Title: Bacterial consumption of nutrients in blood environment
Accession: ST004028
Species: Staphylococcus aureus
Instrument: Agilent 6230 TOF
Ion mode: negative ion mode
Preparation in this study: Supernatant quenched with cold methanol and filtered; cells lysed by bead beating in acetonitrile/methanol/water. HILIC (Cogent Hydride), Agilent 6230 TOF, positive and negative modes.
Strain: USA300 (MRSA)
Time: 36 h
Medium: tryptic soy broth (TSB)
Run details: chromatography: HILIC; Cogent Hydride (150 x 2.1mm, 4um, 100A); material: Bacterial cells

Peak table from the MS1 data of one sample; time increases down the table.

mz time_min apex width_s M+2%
700.336 12.54 2.0e4 6 -
652.327 12.54 1.7e4 5 -
829.334 12.54 8.5e3 6 -
959.990 12.54 6.1e3 359 -
222.902 12.54 5.8e3 10 -
335.057 12.55 2.7e4 15 -
413.065 12.55 1.8e4 7 49
491.081 12.55 1.3e4 6 -
157.009 12.55 8.9e3 49 -
537.172 12.55 8.7e3 6 56
420.199 12.55 6.3e3 6 -
263.095 12.57 1.3e4 8 -
98.957 12.57 1.1e4 26 -
353.008 12.57 9.7e3 27 -
209.972 12.57 9.6e3 24 -
232.930 12.57 9.1e3 12 -
1021.602 12.57 8.6e3 7 -
592.285 12.57 7.2e3 4 -
1038.007 12.57 6.0e3 11 -
357.131 12.57 5.8e3 18 -
164.943 12.59 3.5e4 24 -
460.222 12.59 3.0e4 5 -
357.037 12.60 1.3e4 22 -
160.911 12.60 1.3e4 7 -
129.975 12.60 1.2e4 10 -
90.133 12.60 1.2e4 11 -
126.954 12.60 7.7e3 52 -
531.260 12.62 8.6e3 5 -
743.330 12.65 7.8e3 4 -
660.807 12.67 4.0e4 5 -
682.790 12.67 1.5e4 6 -
671.798 12.69 2.7e4 6 -
589.279 12.69 1.4e4 4 -
693.781 12.69 8.5e3 6 -
600.268 12.69 6.7e3 4 -
816.443 12.70 6.9e3 4 -
823.392 12.74 2.8e4 4 -
892.396 12.74 2.5e4 4 21
444.209 12.74 2.3e4 5 -
581.305 12.74 2.0e4 4 -
1158.093 12.74 1.4e4 23 15
799.376 12.74 1.1e4 4 -
783.381 12.74 1.1e4 4 -
318.132 12.74 1.1e4 6 -
542.247 12.74 1.0e4 4 -
845.374 12.74 7.9e3 4 -
629.361 12.75 5.0e4 4 -
674.323 12.75 2.2e4 5 -
586.391 12.75 2.1e4 4 -
551.299 12.75 1.8e4 7 -
742.443 12.75 1.4e4 5 -
855.565 12.75 1.3e4 4 -
557.293 12.75 1.1e4 5 -
282.155 12.75 1.1e4 5 -
884.454 12.75 9.2e3 7 -
883.406 12.75 6.8e3 5 -
482.269 12.75 5.9e3 4 -
639.294 12.77 2.2e4 4 -
509.281 12.77 2.1e4 4 -
473.306 12.77 1.9e4 4 -
435.244 12.77 1.8e4 4 -
525.278 12.77 1.1e4 4 -
459.259 12.77 6.7e3 4 -
607.314 12.77 6.3e3 7 -
395.240 12.79 4.2e4 5 -
530.294 12.79 3.8e4 4 -
431.218 12.79 2.4e4 5 -
475.287 12.79 2.2e4 4 -
154.972 12.79 2.0e4 32 -
410.218 12.79 1.5e4 4 -
579.324 12.79 1.4e4 5 -
422.253 12.79 1.3e4 4 -
383.205 12.79 9.0e3 4 -
408.236 12.79 8.4e3 4 -
479.273 12.79 6.4e3 5 -
381.222 12.79 6.1e3 4 -
204.969 12.80 1.6e4 36 -
628.272 12.80 1.0e4 5 -
550.258 12.80 1.0e4 6 -
593.338 12.80 8.0e3 6 -
366.192 12.80 7.2e3 4 -
560.285 12.80 6.3e3 7 -
772.401 12.80 6.3e3 4 -
581.288 12.82 8.9e3 4 -
1021.610 12.82 8.9e3 7 -
103.974 12.82 7.8e3 149 -
170.833 12.84 3.9e4 9 -
172.831 12.84 3.1e4 7 -
168.835 12.84 2.3e4 9 -
174.827 12.84 1.5e4 8 -
528.269 12.84 1.2e4 7 -
232.927 12.84 7.5e3 4 -
501.258 12.84 7.3e3 4 -
572.320 12.84 6.6e3 5 -
805.432 12.85 2.3e4 5 14
436.227 12.85 6.4e3 4 -
321.204 12.85 5.8e3 5 -
677.372 12.85 5.8e3 5 -
574.190 12.87 1.7e4 5 41
434.228 12.87 1.2e4 5 -
754.329 12.87 1.1e4 5 -
584.219 12.87 6.7e3 5 -
705.233 12.89 6.5e3 4 -
270.954 12.89 5.9e3 44 -
1037.990 12.92 7.4e3 7 -
757.454 12.94 7.9e3 4 -
849.939 12.94 6.0e3 7 -
1007.473 12.94 5.8e3 4 -
399.236 12.95 6.8e3 5 -
663.268 12.97 7.8e3 5 -
171.065 12.97 6.2e3 9 -
1011.507 12.99 1.9e4 5 33
485.226 12.99 1.5e4 6 -
1033.490 12.99 1.4e4 5 -
838.452 12.99 1.1e4 6 -
781.423 13.04 1.8e4 6 44
745.445 13.04 6.8e3 6 -
111.861 13.05 8.0e3 6 -
1038.002 13.07 7.2e3 26 -
885.504 13.09 1.0e4 6 -
757.446 13.10 4.2e4 5 13
592.277 13.10 7.0e3 8 -
152.979 13.12 8.8e3 20 -
298.937 13.14 6.6e3 6 -
214.960 13.15 1.3e4 39 -
622.284 13.15 1.1e4 5 -
246.948 13.17 2.6e4 5 -
232.943 13.17 6.7e3 13 -
212.963 13.20 1.4e4 43 -
323.070 13.20 7.1e3 92 -
207.976 13.20 6.1e3 25 -
359.104 13.22 6.6e3 13 -
292.940 13.22 5.9e3 101 -
198.943 13.24 1.1e4 33 -
222.983 13.24 7.3e3 48 -
232.938 13.24 6.5e3 17 -
291.942 13.25 7.1e3 143 -
272.964 13.25 6.9e3 109 -
174.975 13.25 6.2e3 5 -
186.918 13.25 6.1e3 20 -
220.924 13.25 6.0e3 11 -
196.943 13.27 2.9e4 40 -
1021.629 13.27 8.6e3 6 -
1037.985 13.27 7.1e3 8 -
335.059 13.29 1.6e4 115 -
136.861 13.29 1.0e4 34 -
222.905 13.29 7.3e3 14 -
324.941 13.30 2.5e4 41 -
308.939 13.30 1.8e4 75 -
274.953 13.30 1.2e4 57 -
236.963 13.32 1.1e4 22 -
238.863 13.32 9.2e3 14 -
218.956 13.32 7.1e3 17 -
290.941 13.34 4.3e4 151 -
134.891 13.34 3.1e4 162 -
246.925 13.34 2.8e4 25 -
307.937 13.34 1.2e4 155 -
414.990 13.34 7.1e3 15 -
246.959 13.35 2.4e4 25 -
314.926 13.35 6.6e3 27 -
154.907 13.37 8.1e3 8 -
985.461 13.39 7.5e3 14 -
136.888 13.40 1.3e4 159 -
298.918 13.40 7.7e3 13 -
168.948 13.42 1.7e4 41 -
90.130 13.42 1.3e4 24 -
186.916 13.42 8.0e3 25 -
264.937 13.44 1.2e4 182 -
236.958 13.45 1.2e4 31 -
1051.484 13.45 7.6e3 15 -
137.006 13.47 6.9e3 58 -
407.168 13.47 5.9e3 71 -
1050.983 13.50 7.1e3 15 -
222.902 13.52 7.6e3 23 -
280.937 13.54 1.5e4 158 -
215.871 13.55 7.0e3 149 -
414.983 13.59 7.8e3 36 -
1021.595 13.60 9.0e3 12 -
1037.990 13.60 8.5e3 27 -
154.905 13.60 8.4e3 13 -
357.035 13.64 1.2e4 98 -
155.866 13.64 8.2e3 141 -
298.912 13.64 7.5e3 13 -
252.987 13.65 7.3e3 41 -
232.933 13.65 5.9e3 11 -
144.922 13.67 3.4e4 157 -
153.868 13.67 1.0e4 139 -
154.909 13.67 8.1e3 12 -
253.828 13.67 6.5e3 44 -
1021.613 13.69 9.9e3 17 -
374.923 13.72 2.0e4 149 -
154.900 13.72 7.4e3 19 -
265.852 13.75 8.2e3 146 -
145.923 13.85 6.4e3 144 -
218.957 13.89 7.7e3 18 -
134.884 13.90 2.4e4 8 -
252.982 13.92 8.6e3 100 -
239.829 13.95 5.8e3 26 -
154.904 13.99 7.3e3 11 -
358.927 14.00 1.5e4 142 -
111.865 14.00 1.1e4 6 -
340.927 14.00 6.7e3 38 -
296.972 14.02 7.2e3 20 -
1021.623 14.05 1.0e4 7 -
222.897 14.07 6.9e3 8 -
212.957 14.09 6.2e3 7 -
261.813 14.10 5.8e3 135 -
230.954 14.12 1.6e4 90 -
241.825 14.12 6.1e3 145 -
1037.997 14.14 7.1e3 18 -
235.032 14.14 6.3e3 42 -
175.980 14.17 1.9e4 136 -
174.978 14.17 8.8e3 47 -
414.980 14.20 7.1e3 27 -
154.900 14.22 7.1e3 19 -
236.967 14.27 8.0e3 10 -
174.982 14.29 9.4e3 55 -
212.965 14.29 7.5e3 11 -
1021.641 14.34 9.6e3 13 -
236.966 14.34 9.2e3 52 -
212.962 14.37 5.8e3 22 -
116.928 14.44 1.1e4 144 -
357.023 14.44 9.6e3 38 -
266.808 14.45 5.8e3 8 -
167.835 14.47 1.1e4 123 -
173.830 14.50 6.0e3 122 -
154.893 14.52 7.9e3 23 -
163.896 14.54 8.7e3 169 -
1037.996 14.54 8.0e3 39 -
213.880 14.57 6.1e3 78 -
210.961 14.60 2.4e4 101 -
296.911 14.60 1.3e4 17 -
1021.625 14.62 9.2e3 9 -
169.833 14.65 1.4e4 122 -
298.904 14.67 7.1e3 37 -
154.971 14.67 6.7e3 47 -
296.906 14.69 1.2e4 11 -
176.826 14.72 7.4e3 119 -
137.005 14.72 7.1e3 59 -
1035.736 14.74 6.7e3 8 -
340.926 14.77 6.0e3 59 -
253.828 14.79 6.6e3 89 -
1022.576 14.82 7.0e3 7 -
90.132 14.87 1.3e4 8 -
132.921 14.89 1.2e4 14 -
164.939 14.90 1.1e4 18 -
218.961 14.92 9.9e3 57 -
204.971 14.94 6.2e3 12 -
296.909 14.95 1.3e4 49 -
135.970 14.97 3.5e4 137 -
171.831 14.97 1.1e4 120 -
174.982 14.97 1.1e4 9 -
209.833 15.02 1.4e4 139 -
1037.986 15.07 6.5e3 8 -
63.987 15.12 9.2e3 113 -
357.016 15.15 7.8e3 28 -
210.959 15.19 2.5e4 20 -
269.130 15.25 7.5e3 84 -
1022.792 15.25 6.9e3 6 -
210.967 15.29 2.4e4 13 -
210.930 15.29 1.8e4 13 -
136.861 15.29 1.1e4 124 -
472.926 15.29 8.9e3 130 -
414.970 15.37 8.4e3 22 -
166.832 15.39 1.8e4 126 -
315.833 15.39 1.5e4 127 -
163.839 15.39 1.4e4 137 -
267.849 15.39 6.0e3 24 -
172.830 15.40 4.6e4 122 -
259.815 15.40 3.1e4 140 -
195.810 15.40 3.1e4 139 -
258.819 15.40 7.9e3 139 -
424.904 15.40 5.8e3 125 -
199.804 15.42 1.8e4 139 -
197.807 15.44 3.7e4 139 -
158.846 15.44 3.1e4 138 -
174.983 15.44 1.0e4 19 -
213.879 15.44 5.8e3 13 -
238.858 15.45 2.2e4 120 -
189.857 15.45 1.8e4 103 -
252.984 15.45 6.9e3 12 -
240.855 15.47 1.3e4 122 -
330.920 15.47 1.3e4 139 -
90.128 15.47 1.2e4 8 -
317.830 15.47 1.2e4 121 -
168.835 15.49 3.8e4 123 -
187.860 15.49 2.8e4 111 -
174.828 15.49 2.2e4 123 -
357.029 15.54 8.8e3 13 -
235.032 15.59 7.2e3 288 -
90.135 15.60 1.3e4 10 -
98.959 15.60 6.0e3 82 -
129.975 15.62 2.7e4 13 -
249.963 15.62 2.0e4 18 -
103.975 15.62 1.2e4 21 -
1021.618 15.62 8.6e3 8 -
204.970 15.64 1.3e4 20 -
153.973 15.64 8.9e3 22 -
323.070 15.64 6.5e3 150 -
286.026 15.65 8.4e3 14 -
174.958 15.65 6.5e3 10 -
286.862 15.67 9.1e3 178 -
374.068 15.67 8.1e3 17 -
137.006 15.67 6.9e3 49 -
90.132 15.69 1.4e4 6 -
154.971 15.69 1.1e4 36 -
222.887 15.69 6.7e3 16 -
164.942 15.70 1.7e4 38 -
209.971 15.80 2.4e4 247 -
154.895 15.82 9.8e3 64 -
192.940 15.82 6.2e3 25 -
298.898 15.82 5.8e3 9 -
168.948 15.84 6.1e3 29 -
374.922 15.85 1.0e4 92 -
1035.816 15.85 8.2e3 9 -
296.906 15.87 1.1e4 60 -
357.024 15.89 9.2e3 16 -
170.832 15.92 3.5e4 469 -
164.939 15.92 1.4e4 19 -
314.924 15.94 5.8e3 99 -
154.894 15.99 8.6e3 15 -
340.925 15.99 6.1e3 94 -
270.800 16.00 6.6e3 53 -
1035.793 16.04 5.9e3 6 -
111.868 16.05 1.0e4 8 -
330.920 16.09 1.3e4 114 -
136.862 16.09 7.2e3 13 -
167.835 16.09 6.7e3 63 -
280.830 16.09 6.3e3 20 -
174.979 16.14 6.2e3 17 -
422.993 16.14 6.1e3 341 -
296.904 16.19 1.1e4 7 -
164.942 16.20 1.3e4 9 -
1021.604 16.20 9.2e3 10 -
239.831 16.20 6.0e3 11 -
357.018 16.24 8.0e3 8 -
164.936 16.33 1.2e4 14 -
212.846 16.33 6.3e3 44 -
246.926 16.38 7.7e3 49 -
222.884 16.40 6.5e3 21 -
111.867 16.43 1.1e4 9 -
241.826 16.43 6.6e3 77 -
90.132 16.45 1.3e4 12 -
164.941 16.50 9.6e3 14 -
154.891 16.57 9.1e3 13 -
296.908 16.58 9.3e3 9 -
111.864 16.62 1.0e4 7 -
192.940 16.62 7.3e3 48 -
222.877 16.67 6.2e3 23 -
280.936 16.67 5.8e3 19 -
1021.598 16.72 1.0e4 7 -
357.017 16.72 9.0e3 14 -
154.886 16.72 8.8e3 9 -
237.954 16.72 6.9e3 43 -
286.860 16.83 9.4e3 340 -
212.845 16.87 5.8e3 17 -
1021.626 16.93 9.2e3 12 -
209.933 17.00 1.1e4 22 -
63.987 17.02 8.7e3 193 -
154.889 17.05 8.9e3 15 -
222.880 17.05 6.2e3 24 -
90.130 17.12 1.3e4 25 -
239.833 17.17 6.8e3 27 -
357.013 17.18 8.3e3 42 -
296.900 17.20 8.8e3 10 -
239.836 17.25 5.9e3 12 -
241.826 17.30 5.9e3 32 -
154.891 17.40 7.9e3 20 -
296.904 17.52 8.0e3 29 -
246.926 17.52 6.6e3 117 -
1022.794 17.57 6.8e3 14 -
222.876 17.60 7.2e3 18 -
154.885 17.62 9.2e3 19 -
296.899 17.67 7.7e3 12 -
235.034 17.70 6.2e3 10 -
209.933 17.72 9.4e3 7 -
212.842 17.77 5.8e3 37 -
1038.002 17.85 8.9e3 143 -
1035.791 17.85 6.7e3 9 -
296.900 17.88 9.4e3 6 -
212.841 17.98 6.7e3 15 -
172.861 18.02 1.4e4 316 -
296.904 18.02 8.2e3 5 -
242.852 18.02 5.8e3 189 -
209.969 18.07 2.1e4 9 -
239.834 18.07 6.0e3 51 -
296.901 18.12 7.7e3 20 -
154.892 18.17 9.1e3 9 -
222.874 18.20 6.2e3 22 -
154.888 18.23 9.5e3 24 -
241.826 18.35 7.2e3 62 -
212.843 18.38 6.9e3 14 -
170.865 18.42 1.9e4 365 -
222.875 18.52 6.0e3 36 -
90.129 18.58 1.3e4 7 -
240.956 18.58 8.4e3 89 -
212.841 18.63 6.3e3 26 -
209.933 18.65 1.2e4 18 -
154.889 18.65 8.4e3 15 -
1021.633 18.67 9.9e3 6 -
